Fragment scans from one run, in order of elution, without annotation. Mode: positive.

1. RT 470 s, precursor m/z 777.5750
mz, I(rel)
132.056, 21
185.197, 24
186.190, 24
242.061, 21
243.243, 22
297.969, 29
299.181, 26
333.837, 21
365.098, 20
400.956, 19
470.365, 20
500.865, 21
568.362, 19
594.342, 23
693.981, 42
736.039, 40
774.016, 23
777.571, 999

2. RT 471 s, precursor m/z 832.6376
mz, I(rel)
127.152, 91
178.126, 109
217.180, 117
226.267, 75
229.128, 67
282.158, 74
305.265, 108
313.304, 92
358.341, 89
416.845, 72
503.307, 68
528.358, 62
685.462, 79
714.982, 120
721.461, 67
784.920, 65
815.602, 76
832.640, 999

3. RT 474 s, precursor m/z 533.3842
mz, I(rel)
89.058, 45
113.072, 47
125.129, 102
139.071, 42
240.896, 39
253.831, 49
264.203, 45
287.256, 51
292.736, 64
329.194, 41
346.295, 41
411.311, 50
431.271, 42
473.321, 45
475.295, 46
530.418, 96
531.333, 43
533.380, 999

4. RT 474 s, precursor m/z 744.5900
mz, I(rel)
111.112, 209
173.147, 190
189.110, 173
207.166, 182
229.138, 192
229.218, 236
233.174, 165
254.818, 159
264.855, 203
291.236, 157
344.312, 178
350.255, 163
416.339, 169
609.390, 167
642.499, 186
657.967, 209
724.446, 159
744.587, 999

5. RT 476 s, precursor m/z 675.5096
mz, I(rel)
87.049, 924
131.109, 798
147.103, 663
151.095, 999
162.014, 820
178.118, 671
189.050, 514
199.099, 589
227.192, 589
228.119, 537
303.157, 522
349.156, 522
474.313, 641
492.189, 514
577.376, 723
603.444, 671
673.730, 552
673.945, 656

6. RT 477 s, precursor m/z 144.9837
mz, I(rel)
85.042, 16
103.958, 96
121.968, 566
122.968, 30
131.965, 233
144.985, 999

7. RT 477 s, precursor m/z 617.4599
mz, I(rel)
118.093, 34
125.131, 16
171.175, 17
193.048, 15
210.035, 16
217.143, 18
229.227, 16
283.115, 21
287.266, 19
299.205, 23
316.178, 16
331.257, 18
343.207, 18
381.249, 14
483.328, 15
596.304, 14
615.443, 16
617.461, 999

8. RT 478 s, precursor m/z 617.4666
mz, I(rel)
101.058, 33
125.135, 31
138.061, 31
242.141, 27
267.193, 28
275.176, 30
299.198, 36
307.150, 40
332.741, 35
353.256, 27
431.266, 27
445.283, 41
449.370, 36
503.338, 44
539.927, 27
557.344, 31
615.720, 31
617.460, 999

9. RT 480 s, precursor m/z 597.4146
mz, I(rel)
126.141, 130
133.091, 140
147.105, 128
177.109, 206
229.220, 109
244.073, 143
273.253, 116
331.275, 107
343.208, 129
349.313, 145
375.196, 125
377.231, 132
409.313, 115
411.234, 142
481.329, 118
587.406, 113
595.420, 115
597.410, 999

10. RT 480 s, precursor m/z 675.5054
mz, I(rel)
101.064, 73
133.086, 73
214.122, 91
248.063, 89
277.199, 79
283.105, 69
393.308, 100
420.276, 69
447.301, 123
481.343, 79
501.727, 82
571.305, 69
607.362, 73
671.486, 170
672.506, 818
673.465, 89
673.508, 187
675.500, 999

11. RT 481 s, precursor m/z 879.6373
mz, I(rel)
103.074, 54
228.117, 40
338.241, 27
357.218, 36
395.247, 34
397.187, 27
441.081, 28
481.365, 35
524.376, 28
595.384, 36
754.834, 33
764.424, 28
777.531, 45
821.609, 28
825.570, 32
858.154, 40
877.622, 86
879.632, 999

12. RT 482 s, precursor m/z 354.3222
mz, I(rel)
97.099, 42
99.062, 32
100.068, 40
101.045, 124
102.038, 37
113.077, 33
127.097, 42
147.083, 35
154.103, 49
227.135, 32
252.216, 32
268.047, 43
313.287, 59
314.296, 35
331.307, 314
332.302, 98
350.326, 33
354.320, 999

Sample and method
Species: Homo sapiens
Instrument: maXis
Preparation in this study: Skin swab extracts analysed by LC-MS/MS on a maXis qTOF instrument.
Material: skin swab extract
Data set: skin swabs
Keywords: skin swabs, lesions
